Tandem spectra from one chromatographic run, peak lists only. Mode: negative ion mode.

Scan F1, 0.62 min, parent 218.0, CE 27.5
BEGIN PEAKS
168.0 / 1000
END PEAKS

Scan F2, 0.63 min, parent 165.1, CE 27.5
BEGIN PEAKS
147.0 / 1000
129.0 / 307
165.0 / 105
75.0 / 72
END PEAKS

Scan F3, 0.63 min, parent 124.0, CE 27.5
BEGIN PEAKS
124.0 / 1000
END PEAKS

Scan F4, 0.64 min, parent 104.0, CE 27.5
BEGIN PEAKS
104.1 / 1000
74.1 / 10
END PEAKS

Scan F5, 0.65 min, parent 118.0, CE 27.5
BEGIN PEAKS
118.0 / 1000
74.0 / 65
72.9 / 14
61.0 / 6
END PEAKS

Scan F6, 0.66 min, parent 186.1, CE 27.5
BEGIN PEAKS
167.0 / 1000
168.1 / 442
148.0 / 406
146.9 / 381
165.9 / 335
124.0 / 331
91.9 / 249
93.0 / 207
116.0 / 146
123.0 / 145
121.9 / 144
91.0 / 128
141.0 / 127
146.0 / 122
END PEAKS

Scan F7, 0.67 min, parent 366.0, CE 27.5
BEGIN PEAKS
179.0 / 1000
185.0 / 345
186.0 / 142
281.0 / 88
276.2 / 69
184.1 / 66
275.0 / 49
246.1 / 49
161.0 / 46
303.7 / 45
306.1 / 45
348.0 / 40
180.0 / 39
346.9 / 39
END PEAKS

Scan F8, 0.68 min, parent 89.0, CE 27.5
BEGIN PEAKS
88.9 / 1000
71.0 / 175
59.1 / 86
END PEAKS

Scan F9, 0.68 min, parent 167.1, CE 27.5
BEGIN PEAKS
167.0 / 1000
123.8 / 154
END PEAKS

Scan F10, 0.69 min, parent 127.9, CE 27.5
BEGIN PEAKS
127.9 / 1000
END PEAKS

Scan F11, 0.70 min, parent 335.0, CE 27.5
BEGIN PEAKS
167.1 / 1000
END PEAKS

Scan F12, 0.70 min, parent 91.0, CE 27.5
BEGIN PEAKS
91.1 / 1000
89.0 / 31
71.0 / 29
59.1 / 19
END PEAKS

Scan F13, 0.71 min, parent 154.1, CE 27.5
BEGIN PEAKS
154.0 / 1000
137.0 / 173
136.0 / 167
109.0 / 20
110.1 / 15
93.0 / 13
118.0 / 9
108.1 / 6
END PEAKS

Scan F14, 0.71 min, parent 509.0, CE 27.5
BEGIN PEAKS
167.0 / 1000
END PEAKS

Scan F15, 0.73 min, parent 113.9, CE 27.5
BEGIN PEAKS
114.0 / 1000
END PEAKS

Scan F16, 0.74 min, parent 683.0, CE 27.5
BEGIN PEAKS
340.9 / 1000
622.9 / 133
323.1 / 58
502.8 / 56
221.0 / 52
280.9 / 42
604.9 / 37
520.9 / 31
END PEAKS

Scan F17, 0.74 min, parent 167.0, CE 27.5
BEGIN PEAKS
166.9 / 1000
123.9 / 488
107.0 / 50
125.0 / 19
122.8 / 17
END PEAKS

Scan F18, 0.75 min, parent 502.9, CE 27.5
BEGIN PEAKS
425.1 / 1000
484.9 / 699
281.0 / 262
221.1 / 182
262.9 / 139
179.0 / 125
341.0 / 79
160.9 / 38
442.9 / 36
467.0 / 35
END PEAKS

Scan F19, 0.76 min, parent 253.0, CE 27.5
BEGIN PEAKS
179.0 / 1000
161.0 / 497
143.0 / 417
101.0 / 362
118.9 / 350
89.0 / 259
113.0 / 259
131.0 / 109
91.0 / 103
151.1 / 83
148.9 / 75
87.0 / 52
125.0 / 36
END PEAKS

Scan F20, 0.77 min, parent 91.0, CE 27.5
BEGIN PEAKS
90.9 / 1000
70.9 / 63
59.1 / 35
89.1 / 35
END PEAKS

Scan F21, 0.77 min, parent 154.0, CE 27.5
BEGIN PEAKS
153.9 / 1000
135.9 / 221
137.0 / 205
110.1 / 19
93.1 / 16
109.1 / 15
117.9 / 10
END PEAKS

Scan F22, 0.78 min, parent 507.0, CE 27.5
BEGIN PEAKS
253.1 / 1000
END PEAKS

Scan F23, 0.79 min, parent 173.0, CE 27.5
BEGIN PEAKS
131.0 / 1000
173.0 / 222
155.0 / 53
156.0 / 44
END PEAKS

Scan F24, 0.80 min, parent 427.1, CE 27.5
BEGIN PEAKS
173.1 / 1000
131.0 / 40
END PEAKS

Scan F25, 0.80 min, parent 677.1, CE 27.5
BEGIN PEAKS
503.0 / 1000
340.9 / 516
425.1 / 165
323.1 / 49
221.1 / 39
485.0 / 38
281.1 / 31
END PEAKS

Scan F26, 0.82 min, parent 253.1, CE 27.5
BEGIN PEAKS
178.9 / 1000
160.9 / 666
100.9 / 508
143.0 / 363
119.0 / 360
112.9 / 295
88.9 / 237
91.0 / 189
130.8 / 175
151.0 / 160
87.0 / 74
148.9 / 40
END PEAKS

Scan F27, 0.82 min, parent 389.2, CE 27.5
BEGIN PEAKS
372.0 / 1000
165.0 / 489
285.0 / 349
328.0 / 133
END PEAKS

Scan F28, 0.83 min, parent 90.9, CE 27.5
BEGIN PEAKS
90.9 / 1000
71.0 / 81
58.9 / 49
88.9 / 42
END PEAKS

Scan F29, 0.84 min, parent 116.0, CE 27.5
BEGIN PEAKS
116.1 / 1000
END PEAKS

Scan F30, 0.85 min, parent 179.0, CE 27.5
BEGIN PEAKS
178.9 / 1000
136.0 / 340
137.1 / 25
160.9 / 21
135.2 / 16
151.0 / 13
END PEAKS

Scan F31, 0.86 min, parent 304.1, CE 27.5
BEGIN PEAKS
224.0 / 1000
225.1 / 101
222.0 / 65
149.0 / 43
260.0 / 39
110.0 / 35
END PEAKS

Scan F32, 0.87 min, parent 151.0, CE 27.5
BEGIN PEAKS
151.0 / 1000
107.9 / 37
END PEAKS

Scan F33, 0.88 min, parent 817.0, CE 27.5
BEGIN PEAKS
664.9 / 1000
503.1 / 338
604.8 / 225
341.1 / 140
587.1 / 121
545.3 / 102
502.5 / 56
323.2 / 56
END PEAKS

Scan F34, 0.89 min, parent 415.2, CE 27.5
BEGIN PEAKS
262.0 / 1000
179.0 / 719
253.1 / 349
143.0 / 161
161.0 / 146
235.2 / 128
221.1 / 106
263.0 / 103
219.0 / 67
340.8 / 37
130.9 / 37
END PEAKS

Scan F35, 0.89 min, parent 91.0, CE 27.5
BEGIN PEAKS
91.0 / 1000
70.9 / 106
59.0 / 62
89.0 / 40
END PEAKS

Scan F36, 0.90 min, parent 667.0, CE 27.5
BEGIN PEAKS
503.0 / 1000
340.9 / 701
504.0 / 632
341.9 / 293
606.0 / 229
605.0 / 160
587.0 / 158
588.1 / 145
424.9 / 119
323.1 / 115
383.2 / 110
546.3 / 103
647.9 / 93
646.8 / 82
END PEAKS

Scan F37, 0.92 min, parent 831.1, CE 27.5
BEGIN PEAKS
415.2 / 1000
END PEAKS

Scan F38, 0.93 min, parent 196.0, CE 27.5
BEGIN PEAKS
179.0 / 1000
152.1 / 519
134.9 / 323
134.0 / 75
END PEAKS

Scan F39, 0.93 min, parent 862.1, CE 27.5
BEGIN PEAKS
665.1 / 1000
503.1 / 320
604.9 / 149
341.1 / 127
587.0 / 103
545.2 / 84
647.1 / 35
323.1 / 32
END PEAKS

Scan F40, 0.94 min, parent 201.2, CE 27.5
BEGIN PEAKS
156.0 / 1000
END PEAKS

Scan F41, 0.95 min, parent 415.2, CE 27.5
BEGIN PEAKS
178.9 / 1000
221.1 / 402
341.0 / 128
235.1 / 123
280.8 / 119
142.9 / 112
160.9 / 92
253.0 / 87
323.0 / 86
130.8 / 36
366.1 / 36
396.2 / 36
END PEAKS

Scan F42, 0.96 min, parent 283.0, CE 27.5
BEGIN PEAKS
150.9 / 1000
END PEAKS

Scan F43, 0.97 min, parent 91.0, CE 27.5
BEGIN PEAKS
91.0 / 1000
71.0 / 93
59.0 / 56
88.9 / 53
END PEAKS

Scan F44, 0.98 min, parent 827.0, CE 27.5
BEGIN PEAKS
665.1 / 1000
323.1 / 943
503.0 / 521
587.0 / 433
749.2 / 321
707.1 / 259
545.2 / 226
605.1 / 199
767.1 / 141
341.0 / 140
809.1 / 80
502.4 / 73
424.9 / 55
748.6 / 55
END PEAKS

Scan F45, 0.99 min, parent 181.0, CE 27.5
BEGIN PEAKS
181.0 / 1000
138.0 / 727
137.0 / 61
122.0 / 44
139.1 / 35
END PEAKS

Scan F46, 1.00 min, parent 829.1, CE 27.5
BEGIN PEAKS
665.0 / 1000
502.9 / 511
666.1 / 403
323.1 / 356
604.8 / 281
587.0 / 230
504.1 / 181
341.0 / 174
545.3 / 137
767.0 / 121
749.1 / 120
750.1 / 116
588.1 / 108
605.9 / 107
END PEAKS

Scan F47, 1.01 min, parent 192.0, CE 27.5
BEGIN PEAKS
148.0 / 1000
END PEAKS

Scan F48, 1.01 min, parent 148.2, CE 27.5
BEGIN PEAKS
148.0 / 1000
119.0 / 88
120.0 / 79
130.1 / 17
104.0 / 17
105.9 / 14
120.9 / 14
128.8 / 9
103.0 / 7
92.0 / 6
END PEAKS

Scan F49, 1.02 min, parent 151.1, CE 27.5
BEGIN PEAKS
151.0 / 1000
100.0 / 205
50.1 / 112
136.0 / 8
120.9 / 7
END PEAKS

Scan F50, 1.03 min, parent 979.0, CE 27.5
BEGIN PEAKS
827.0 / 1000
665.1 / 276
767.0 / 87
587.0 / 59
749.4 / 48
323.2 / 41
503.4 / 35
END PEAKS

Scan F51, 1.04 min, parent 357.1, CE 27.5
BEGIN PEAKS
277.0 / 1000
278.0 / 138
END PEAKS

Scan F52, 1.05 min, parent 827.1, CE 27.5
BEGIN PEAKS
665.1 / 1000
503.0 / 537
749.2 / 296
767.0 / 186
587.0 / 141
340.9 / 114
707.3 / 105
748.6 / 79
443.0 / 78
485.1 / 61
383.3 / 59
604.8 / 47
END PEAKS

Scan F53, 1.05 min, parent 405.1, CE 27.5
BEGIN PEAKS
151.1 / 1000
283.1 / 79
272.8 / 49
150.2 / 39
END PEAKS

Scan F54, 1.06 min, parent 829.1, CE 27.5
BEGIN PEAKS
665.0 / 1000
666.1 / 693
502.9 / 506
503.9 / 260
323.1 / 204
750.0 / 184
767.0 / 171
749.0 / 159
586.9 / 142
587.9 / 137
768.0 / 125
340.9 / 111
604.8 / 96
442.8 / 94
END PEAKS

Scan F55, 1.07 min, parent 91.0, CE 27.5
BEGIN PEAKS
91.0 / 1000
71.0 / 86
58.9 / 62
88.9 / 47
END PEAKS

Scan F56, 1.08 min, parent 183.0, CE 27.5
BEGIN PEAKS
165.0 / 1000
END PEAKS

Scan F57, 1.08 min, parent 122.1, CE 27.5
BEGIN PEAKS
121.9 / 1000
77.9 / 92
END PEAKS

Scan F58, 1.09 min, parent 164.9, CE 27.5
BEGIN PEAKS
165.0 / 1000
137.0 / 746
138.0 / 48
END PEAKS

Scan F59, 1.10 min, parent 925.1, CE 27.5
BEGIN PEAKS
707.2 / 1000
503.1 / 646
545.2 / 527
665.1 / 499
907.2 / 404
749.2 / 324
341.1 / 301
708.2 / 225
587.0 / 186
604.9 / 119
442.8 / 99
323.3 / 95
546.2 / 78
865.1 / 78
END PEAKS

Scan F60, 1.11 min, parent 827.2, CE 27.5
BEGIN PEAKS
665.1 / 1000
503.0 / 627
749.1 / 322
767.1 / 265
340.9 / 225
587.0 / 197
707.3 / 192
604.9 / 191
545.2 / 160
425.1 / 46
383.2 / 36
443.0 / 35
485.2 / 34
END PEAKS

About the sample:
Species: Rattus norvegicus
Instrument: Thermo Q Exactive Orbitrap
Preparation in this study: Brain hemisphere flash frozen in liquid nitrogen; reversed phase ACE Excel 2 C18-PFP column (100 x 2.1 mm, 2 um); Thermo Q Exactive Orbitrap, positive and negative modes.
Study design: Study of cerebral metabolite pools in rat brain after acute cocaine injection and after withdrawal following repeated cocaine, compared with controls.
Sample: method: negative mode, reversed phase C18-PFP; material: brain tissue; chromatography: Reversed phase; ACE Excel 2 C18-PFP (100 x 2.1mm, 2um)
Project: Cocaine administration and withdrawal
Repository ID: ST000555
